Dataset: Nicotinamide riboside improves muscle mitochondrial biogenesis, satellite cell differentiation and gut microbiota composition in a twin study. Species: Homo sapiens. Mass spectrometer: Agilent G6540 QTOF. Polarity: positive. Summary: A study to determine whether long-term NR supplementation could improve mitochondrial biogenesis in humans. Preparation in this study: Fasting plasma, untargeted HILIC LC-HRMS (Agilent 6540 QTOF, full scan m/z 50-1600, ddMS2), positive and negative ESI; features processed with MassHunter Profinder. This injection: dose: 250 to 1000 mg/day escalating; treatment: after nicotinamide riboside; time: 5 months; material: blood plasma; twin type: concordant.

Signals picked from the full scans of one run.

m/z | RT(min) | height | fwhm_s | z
324.134 | 0.62 | 1.8e3 | 3 | -
402.357 | 0.62 | 1.5e3 | 3 | -
182.190 | 0.62 | 1.5e3 | 3 | -
615.486 | 0.62 | 8.4e2 | 11 | -
440.383 | 0.62 | 8.0e2 | 6 | -
707.491 | 0.62 | 7.8e2 | 3 | -
914.457 | 0.62 | 6.0e2 | 6 | -
647.235 | 0.63 | 2.3e3 | 6 | -
200.165 | 0.63 | 1.4e3 | 4 | -
156.103 | 0.63 | 1.1e3 | 4 | -
285.298 | 0.63 | 1.1e3 | 10 | -
195.186 | 0.63 | 8.0e2 | 3 | -
182.155 | 0.63 | 7.7e2 | 4 | -
1128.557 | 0.63 | 7.1e2 | 9 | -
182.118 | 0.63 | 6.5e2 | 3 | -
1258.612 | 0.63 | 5.5e2 | 4 | -
963.480 | 0.63 | 5.5e2 | 4 | -
649.250 | 0.64 | 2.0e3 | 3 | -
687.227 | 0.64 | 1.8e3 | 3 | -
226.159 | 0.64 | 1.6e3 | 11 | -
703.199 | 0.64 | 1.4e3 | 4 | -
178.160 | 0.64 | 1.3e3 | 3 | -
105.954 | 0.64 | 1.3e3 | 3 | -
601.263 | 0.64 | 9.7e2 | 3 | -
266.223 | 0.64 | 8.5e2 | 6 | -
369.349 | 0.64 | 7.3e2 | 4 | -
702.537 | 0.64 | 6.2e2 | 12 | -
1064.539 | 0.64 | 6.1e2 | 2 | 2
1130.566 | 0.64 | 5.2e2 | 6 | -
169.097 | 0.65 | 2.1e3 | 2 | -
212.144 | 0.65 | 1.6e3 | 6 | -
226.217 | 0.65 | 1.2e3 | 4 | -
899.672 | 0.65 | 1.2e3 | 2 | -
300.144 | 0.65 | 1.0e3 | 2 | -
978.500 | 0.65 | 7.2e2 | 4 | -
1044.523 | 0.65 | 5.3e2 | 6 | -
739.546 | 0.68 | 6.7e2 | 4 | -
472.343 | 0.69 | 1.9e3 | 2 | -
448.344 | 0.69 | 1.3e3 | 2 | -
166.064 | 0.70 | 1.6e3 | 3 | -
496.340 | 0.70 | 1.0e3 | 5 | -
386.326 | 0.71 | 2.3e3 | 2 | -
123.055 | 0.71 | 2.0e3 | 4 | -
690.542 | 0.71 | 1.7e3 | 2 | -
1486.092 | 0.71 | 1.6e3 | 2 | 1
420.310 | 0.71 | 8.4e2 | 4 | -
239.090 | 0.71 | 5.4e2 | 7 | -
382.296 | 0.72 | 1.6e3 | 4 | -
143.118 | 0.72 | 1.3e3 | 4 | -
89.059 | 0.72 | 9.1e2 | 6 | -
826.595 | 0.73 | 1.7e3 | 5 | 1
1482.090 | 0.73 | 1.5e3 | 3 | -
1480.079 | 0.73 | 1.1e3 | 3 | 1
852.608 | 0.73 | 8.2e2 | 4 | -
172.134 | 0.74 | 2.0e3 | 2 | -
1484.095 | 0.74 | 1.3e3 | 3 | 1
425.356 | 0.74 | 9.9e2 | 9 | -
199.128 | 0.74 | 9.7e2 | 9 | -
300.202 | 0.74 | 9.1e2 | 2 | -
729.554 | 0.74 | 8.2e2 | 2 | -
141.140 | 0.74 | 7.1e2 | 4 | -
438.320 | 0.74 | 6.1e2 | 4 | -
1523.094 | 0.75 | 1.7e3 | 3 | 1
816.595 | 0.75 | 1.5e3 | 8 | -
385.306 | 0.75 | 6.4e2 | 6 | -
535.238 | 0.75 | 5.5e2 | 4 | -
316.322 | 0.75 | 4.8e2 | 4 | -
822.608 | 0.76 | 2.2e3 | 5 | -
123.117 | 0.76 | 1.9e3 | 2 | -
700.527 | 0.76 | 1.5e3 | 2 | -
820.522 | 0.76 | 1.1e3 | 10 | 1
702.538 | 0.76 | 9.8e2 | 7 | -
1560.102 | 0.76 | 9.5e2 | 2 | -
150.128 | 0.76 | 8.5e2 | 6 | -
1498.088 | 0.76 | 7.8e2 | 4 | -
148.112 | 0.76 | 7.1e2 | 18 | -
846.632 | 0.76 | 7.0e2 | 6 | -
440.381 | 0.76 | 6.1e2 | 9 | -
213.098 | 0.76 | 5.7e2 | 4 | -
175.097 | 0.76 | 5.6e2 | 9 | -
300.291 | 0.76 | 4.9e2 | 2 | -
237.232 | 0.76 | 4.5e2 | 5 | -
380.337 | 0.77 | 2.1e3 | 19 | 1
532.439 | 0.77 | 1.4e3 | 13 | -
430.332 | 0.77 | 1.2e3 | 6 | -
824.567 | 0.77 | 1.2e3 | 4 | -
818.511 | 0.77 | 9.5e2 | 6 | -
170.155 | 0.77 | 8.1e2 | 6 | -
799.608 | 0.77 | 7.9e2 | 4 | -
242.222 | 0.77 | 7.8e2 | 6 | -
856.582 | 0.77 | 7.4e2 | 4 | -
172.098 | 0.77 | 5.8e2 | 4 | -
192.139 | 0.78 | 2.0e3 | 18 | -
132.102 | 0.78 | 1.9e3 | 34 | -
164.074 | 0.78 | 1.3e3 | 2 | -
441.788 | 0.78 | 8.3e2 | 4 | -
665.245 | 0.78 | 7.1e2 | 16 | -
795.364 | 0.78 | 6.1e2 | 4 | -
391.346 | 0.78 | 5.7e2 | 5 | -
234.222 | 0.78 | 5.7e2 | 19 | -
139.050 | 0.79 | 7.0e2 | 6 | -
649.250 | 0.79 | 6.5e2 | 13 | -
557.446 | 0.79 | 6.3e2 | 34 | -
688.521 | 0.79 | 6.3e2 | 11 | -
803.541 | 0.79 | 6.2e2 | 10 | -
289.294 | 0.79 | 5.8e2 | 20 | -
716.529 | 0.80 | 2.0e3 | 5 | -
325.193 | 0.80 | 1.2e3 | 2 | -
364.248 | 0.80 | 1.2e3 | 5 | -
416.352 | 0.80 | 8.8e2 | 3 | -
396.314 | 0.80 | 6.1e2 | 2 | -
170.126 | 0.80 | 4.4e2 | 7 | -
332.263 | 0.81 | 1.5e3 | 3 | -
672.525 | 0.81 | 6.0e2 | 8 | -
193.144 | 0.81 | 5.7e2 | 4 | -
154.159 | 0.81 | 4.9e2 | 5 | -
845.523 | 0.81 | 4.1e2 | 5 | -
257.176 | 0.82 | 1.8e3 | 3 | -
266.223 | 0.82 | 9.1e2 | 9 | -
197.131 | 0.82 | 4.6e2 | 5 | -
142.098 | 0.82 | 4.0e2 | 5 | -
86.060 | 0.83 | 1.4e3 | 2 | -
409.370 | 0.83 | 9.3e2 | 16 | -
333.299 | 0.83 | 7.9e2 | 13 | -
823.626 | 0.83 | 6.2e2 | 4 | -
181.170 | 0.83 | 5.7e2 | 6 | -
243.136 | 0.83 | 5.7e2 | 3 | -
365.345 | 0.83 | 5.4e2 | 15 | -
385.351 | 0.83 | 4.2e2 | 4 | -
584.262 | 0.84 | 2.1e3 | 15 | -
470.384 | 0.84 | 1.6e3 | 5 | 1
105.954 | 0.84 | 1.5e3 | 18 | -
181.134 | 0.84 | 8.9e2 | 19 | -
58.065 | 0.84 | 6.2e2 | 4 | -
822.544 | 0.84 | 5.3e2 | 7 | -
154.122 | 0.84 | 5.3e2 | 8 | -
406.202 | 0.84 | 4.1e2 | 6 | -
1390.818 | 0.84 | 3.9e2 | 4 | -
682.364 | 0.85 | 1.8e3 | 6 | 1
213.195 | 0.85 | 7.2e2 | 9 | -
255.160 | 0.85 | 6.8e2 | 3 | -
172.133 | 0.86 | 2.3e3 | 4 | -
330.250 | 0.86 | 1.9e3 | 3 | -
466.354 | 0.86 | 1.2e3 | 5 | -
319.129 | 0.86 | 9.7e2 | 9 | -
262.254 | 0.86 | 7.4e2 | 9 | -
716.554 | 0.86 | 6.3e2 | 7 | -
109.075 | 0.86 | 6.2e2 | 6 | -
166.086 | 0.87 | 2.3e3 | 3 | -
1358.829 | 0.87 | 1.3e3 | 4 | 1
239.149 | 0.87 | 8.5e2 | 14 | -
1382.824 | 0.87 | 8.2e2 | 4 | -
195.148 | 0.87 | 6.9e2 | 8 | -
1386.857 | 0.87 | 5.4e2 | 2 | -
384.274 | 0.87 | 5.4e2 | 6 | -
272.233 | 0.87 | 5.3e2 | 8 | -
214.182 | 0.87 | 4.7e2 | 10 | -
585.474 | 0.87 | 4.6e2 | 5 | -
464.337 | 0.88 | 1.8e3 | 4 | -
515.413 | 0.88 | 1.6e3 | 13 | 1
227.174 | 0.88 | 1.3e3 | 13 | -
322.287 | 0.88 | 6.5e2 | 16 | -
458.347 | 0.88 | 6.5e2 | 3 | -
391.288 | 0.88 | 6.5e2 | 10 | -
1406.825 | 0.88 | 6.3e2 | 3 | 1
131.162 | 0.88 | 6.1e2 | 7 | -
454.374 | 0.88 | 6.1e2 | 4 | -
340.353 | 0.88 | 5.8e2 | 14 | -
599.250 | 0.88 | 5.8e2 | 6 | -
623.251 | 0.88 | 5.0e2 | 4 | -
350.289 | 0.88 | 4.2e2 | 6 | -
924.017 | 0.88 | 3.9e2 | 9 | -
775.576 | 0.89 | 2.2e3 | 5 | -
102.091 | 0.89 | 1.1e3 | 2 | -
497.424 | 0.89 | 8.6e2 | 33 | -
462.320 | 0.89 | 8.1e2 | 8 | -
171.149 | 0.89 | 6.9e2 | 20 | -
902.472 | 0.89 | 6.8e2 | 2 | -
346.132 | 0.89 | 5.3e2 | 10 | -
498.402 | 0.89 | 5.3e2 | 10 | -
133.077 | 0.89 | 4.1e2 | 5 | -
139.123 | 0.90 | 1.6e3 | 12 | -
537.535 | 0.90 | 1.5e3 | 15 | -
114.056 | 0.90 | 1.4e3 | 13 | -
600.257 | 0.90 | 1.0e3 | 4 | -
282.279 | 0.90 | 9.0e2 | 14 | -
336.216 | 0.90 | 6.6e2 | 4 | -
257.222 | 0.90 | 6.3e2 | 16 | -
287.235 | 0.90 | 6.1e2 | 2 | -
755.358 | 0.90 | 5.8e2 | 3 | -
234.098 | 0.90 | 5.7e2 | 7 | -
111.092 | 0.90 | 5.7e2 | 15 | -
115.093 | 0.90 | 5.4e2 | 5 | -
129.103 | 0.91 | 1.1e3 | 9 | -
371.327 | 0.91 | 9.3e2 | 3 | -
438.323 | 0.91 | 7.3e2 | 2 | -
266.221 | 0.91 | 6.5e2 | 6 | -
738.354 | 0.91 | 6.2e2 | 2 | -
827.700 | 0.91 | 6.2e2 | 6 | -
457.334 | 0.91 | 5.6e2 | 2 | -
825.682 | 0.91 | 5.3e2 | 5 | -
429.341 | 0.91 | 4.0e2 | 7 | -
453.345 | 0.92 | 2.2e3 | 3 | -
308.295 | 0.92 | 1.8e3 | 10 | -
805.619 | 0.92 | 1.7e3 | 6 | -
212.144 | 0.92 | 1.5e3 | 15 | -
435.235 | 0.92 | 1.4e3 | 5 | -
833.649 | 0.92 | 1.3e3 | 6 | -
315.133 | 0.92 | 8.5e2 | 5 | -
835.661 | 0.92 | 7.8e2 | 4 | -
134.080 | 0.92 | 7.4e2 | 3 | -
244.191 | 0.93 | 1.7e3 | 20 | -
229.144 | 0.93 | 1.7e3 | 2 | -
779.603 | 0.93 | 1.3e3 | 5 | -
742.578 | 0.93 | 9.3e2 | 6 | -
145.096 | 0.93 | 8.7e2 | 2 | -
312.158 | 0.93 | 7.1e2 | 18 | -
496.421 | 0.94 | 2.1e3 | 33 | -
172.133 | 0.94 | 1.9e3 | 3 | -
466.248 | 0.94 | 1.5e3 | 2 | -
771.637 | 0.94 | 1.3e3 | 6 | -
177.065 | 0.94 | 1.2e3 | 3 | -
803.605 | 0.94 | 1.0e3 | 6 | 1
773.647 | 0.94 | 7.5e2 | 6 | -
538.538 | 0.94 | 6.3e2 | 17 | -
354.336 | 0.94 | 6.2e2 | 5 | -
828.687 | 0.94 | 5.4e2 | 4 | -
749.554 | 0.94 | 4.8e2 | 6 | -
319.285 | 0.94 | 4.8e2 | 4 | -
372.346 | 0.94 | 4.3e2 | 4 | -
251.186 | 0.94 | 4.3e2 | 5 | -
664.457 | 0.96 | 1.3e3 | 19 | -
311.314 | 0.96 | 1.2e3 | 19 | -
772.634 | 0.96 | 1.1e3 | 4 | -
469.393 | 0.96 | 1.1e3 | 24 | -
496.172 | 0.96 | 9.3e2 | 6 | -
156.114 | 0.96 | 7.3e2 | 8 | -
229.199 | 0.96 | 7.3e2 | 16 | -
173.134 | 0.96 | 6.5e2 | 4 | -
490.229 | 0.96 | 5.3e2 | 4 | -
601.471 | 0.96 | 5.0e2 | 30 | -
440.383 | 0.96 | 4.9e2 | 8 | -
112.039 | 0.96 | 4.3e2 | 6 | -
755.605 | 0.97 | 2.3e3 | 5 | 1
226.178 | 0.97 | 9.5e2 | 6 | -
363.309 | 0.97 | 9.0e2 | 4 | -
157.134 | 0.97 | 8.6e2 | 3 | -
430.319 | 0.97 | 7.9e2 | 3 | -
59.060 | 0.97 | 7.0e2 | 4 | -
450.320 | 0.97 | 6.1e2 | 4 | -
402.325 | 0.97 | 4.4e2 | 4 | -
239.082 | 0.97 | 4.3e2 | 9 | -
306.278 | 0.97 | 4.2e2 | 6 | -
342.184 | 0.98 | 1.9e3 | 5 | 2
336.320 | 0.98 | 1.4e3 | 21 | -
743.604 | 0.98 | 1.2e3 | 6 | -
678.562 | 0.98 | 1.0e3 | 4 | -
337.142 | 0.98 | 9.6e2 | 10 | -
428.336 | 0.98 | 9.4e2 | 17 | -
285.298 | 0.98 | 8.0e2 | 18 | -
298.185 | 0.98 | 7.9e2 | 2 | -
565.567 | 0.98 | 6.9e2 | 18 | -
746.611 | 0.98 | 6.6e2 | 6 | -
741.588 | 0.98 | 6.4e2 | 4 | -
746.570 | 0.98 | 5.8e2 | 7 | -
242.222 | 0.98 | 5.8e2 | 7 | -
208.135 | 0.98 | 4.9e2 | 4 | -
206.191 | 0.98 | 4.6e2 | 13 | -
193.143 | 0.98 | 4.4e2 | 4 | -
147.984 | 0.98 | 4.3e2 | 4 | -
384.347 | 0.99 | 1.8e3 | 18 | 1
356.245 | 0.99 | 1.5e3 | 4 | -
751.572 | 0.99 | 1.2e3 | 5 | 1
753.586 | 0.99 | 1.1e3 | 6 | 1
243.133 | 0.99 | 8.8e2 | 4 | -
358.092 | 0.99 | 6.7e2 | 10 | -
210.160 | 0.99 | 5.6e2 | 10 | -
422.350 | 0.99 | 4.8e2 | 10 | -
153.139 | 0.99 | 4.6e2 | 15 | -
428.387 | 0.99 | 4.0e2 | 8 | -
663.454 | 1.00 | 2.3e3 | 20 | -
812.611 | 1.00 | 1.0e3 | 4 | -
331.235 | 1.00 | 9.4e2 | 4 | -
109.076 | 1.00 | 7.9e2 | 3 | -
203.064 | 1.00 | 7.8e2 | 37 | -
214.180 | 1.00 | 6.2e2 | 7 | -
713.557 | 1.00 | 5.9e2 | 6 | -
710.199 | 1.00 | 5.1e2 | 4 | -
90.935 | 1.00 | 4.9e2 | 4 | -
361.139 | 1.00 | 4.7e2 | 4 | -
744.599 | 1.01 | 9.6e2 | 4 | -
374.289 | 1.01 | 6.8e2 | 5 | -
767.557 | 1.01 | 6.4e2 | 3 | -
340.350 | 1.01 | 5.8e2 | 14 | -
245.193 | 1.01 | 4.4e2 | 4 | -
245.096 | 1.02 | 2.2e3 | 2 | -
425.367 | 1.02 | 9.2e2 | 15 | -
173.165 | 1.02 | 8.2e2 | 6 | -
100.111 | 1.02 | 7.0e2 | 2 | -
142.098 | 1.02 | 6.4e2 | 7 | -
828.433 | 1.02 | 6.0e2 | 7 | 1
244.262 | 1.02 | 5.6e2 | 5 | -
178.159 | 1.02 | 5.3e2 | 9 | -
213.196 | 1.02 | 4.9e2 | 10 | -
714.561 | 1.02 | 4.5e2 | 4 | -
116.070 | 1.02 | 3.9e2 | 4 | -
723.542 | 1.03 | 1.6e3 | 7 | -
590.455 | 1.03 | 8.1e2 | 6 | -
1432.154 | 1.03 | 7.9e2 | 3 | 1
644.494 | 1.03 | 6.5e2 | 29 | -
740.519 | 1.03 | 6.0e2 | 7 | -
1430.141 | 1.03 | 5.2e2 | 3 | -
398.374 | 1.04 | 7.4e2 | 14 | -
102.066 | 1.04 | 6.5e2 | 4 | -
792.458 | 1.04 | 6.4e2 | 8 | -
741.531 | 1.05 | 2.1e3 | 5 | -
699.544 | 1.05 | 1.9e3 | 6 | 1
1402.110 | 1.05 | 8.8e2 | 4 | 1
125.000 | 1.05 | 6.3e2 | 9 | -
793.463 | 1.05 | 5.3e2 | 6 | -
1461.139 | 1.05 | 5.0e2 | 4 | -
340.353 | 1.05 | 4.8e2 | 5 | -
791.453 | 1.05 | 4.4e2 | 5 | -
739.516 | 1.06 | 1.2e3 | 6 | -
779.539 | 1.06 | 1.1e3 | 4 | -
724.543 | 1.06 | 7.7e2 | 7 | -
1392.124 | 1.06 | 4.6e2 | 2 | -
418.207 | 1.07 | 1.6e3 | 3 | -
1376.098 | 1.07 | 7.8e2 | 4 | 1
273.218 | 1.07 | 5.6e2 | 5 | -
708.496 | 1.07 | 5.5e2 | 13 | -
733.554 | 1.07 | 4.7e2 | 7 | -
513.816 | 1.08 | 8.5e2 | 8 | -
356.192 | 1.08 | 7.6e2 | 6 | -
573.850 | 1.08 | 7.3e2 | 6 | -
707.490 | 1.08 | 6.6e2 | 20 | -
585.475 | 1.08 | 6.6e2 | 18 | -
394.208 | 1.08 | 4.7e2 | 5 | -
711.539 | 1.08 | 4.4e2 | 4 | -
248.169 | 1.09 | 1.9e3 | 3 | -
131.063 | 1.09 | 9.6e2 | 2 | -
562.421 | 1.09 | 8.4e2 | 4 | -
494.294 | 1.09 | 8.3e2 | 3 | 1
372.273 | 1.09 | 7.4e2 | 7 | -
113.107 | 1.09 | 7.3e2 | 2 | -
257.223 | 1.09 | 5.8e2 | 4 | -
829.677 | 1.09 | 5.8e2 | 6 | -
391.288 | 1.09 | 5.5e2 | 4 | -
924.015 | 1.09 | 3.8e2 | 7 | -
432.310 | 1.10 | 1.7e3 | 2 | 1
697.525 | 1.10 | 1.6e3 | 4 | 1
713.500 | 1.10 | 1.2e3 | 4 | 1
566.431 | 1.10 | 6.3e2 | 4 | -
370.248 | 1.10 | 6.1e2 | 4 | -
309.300 | 1.10 | 5.7e2 | 10 | -
283.176 | 1.10 | 5.3e2 | 15 | -
344.279 | 1.10 | 4.4e2 | 7 | -
330.227 | 1.11 | 1.8e3 | 5 | -
414.300 | 1.11 | 1.4e3 | 2 | -
408.327 | 1.11 | 5.5e2 | 7 | -
800.407 | 1.11 | 5.4e2 | 2 | -
136.050 | 1.11 | 4.7e2 | 4 | -
319.287 | 1.11 | 3.9e2 | 3 | -
466.374 | 1.11 | 3.8e2 | 2 | -
143.120 | 1.12 | 1.1e3 | 7 | -
578.413 | 1.12 | 9.3e2 | 4 | -
336.315 | 1.12 | 8.6e2 | 4 | 1
628.498 | 1.12 | 7.6e2 | 21 | -
659.513 | 1.12 | 6.9e2 | 9 | -
732.552 | 1.12 | 5.5e2 | 11 | -
472.373 | 1.12 | 5.0e2 | 7 | -
155.118 | 1.12 | 4.9e2 | 10 | -
695.510 | 1.12 | 4.8e2 | 4 | -
300.204 | 1.12 | 4.6e2 | 4 | -
223.218 | 1.12 | 4.5e2 | 10 | -
366.373 | 1.12 | 4.2e2 | 13 | -
325.204 | 1.12 | 3.9e2 | 2 | -
536.404 | 1.12 | 3.7e2 | 3 | -
350.326 | 1.13 | 2.3e3 | 19 | -
364.342 | 1.13 | 1.7e3 | 40 | -
494.351 | 1.13 | 8.6e2 | 3 | -
242.222 | 1.13 | 6.8e2 | 9 | -
243.207 | 1.13 | 4.8e2 | 10 | -
820.606 | 1.13 | 4.0e2 | 4 | -
534.391 | 1.13 | 3.9e2 | 3 | -
410.349 | 1.13 | 3.8e2 | 9 | -
439.382 | 1.14 | 1.4e3 | 34 | -
226.159 | 1.14 | 1.4e3 | 13 | -
584.263 | 1.14 | 1.2e3 | 12 | -
245.093 | 1.14 | 1.1e3 | 4 | -
226.181 | 1.14 | 9.0e2 | 15 | -
64.016 | 1.14 | 6.9e2 | 5 | -
168.123 | 1.14 | 5.3e2 | 15 | -
123.095 | 1.14 | 4.6e2 | 5 | -
280.239 | 1.14 | 4.1e2 | 6 | -
272.184 | 1.15 | 2.2e3 | 3 | -
645.496 | 1.15 | 1.6e3 | 4 | 1
285.187 | 1.15 | 1.1e3 | 3 | -
195.186 | 1.15 | 7.3e2 | 18 | -
157.170 | 1.15 | 5.8e2 | 10 | -
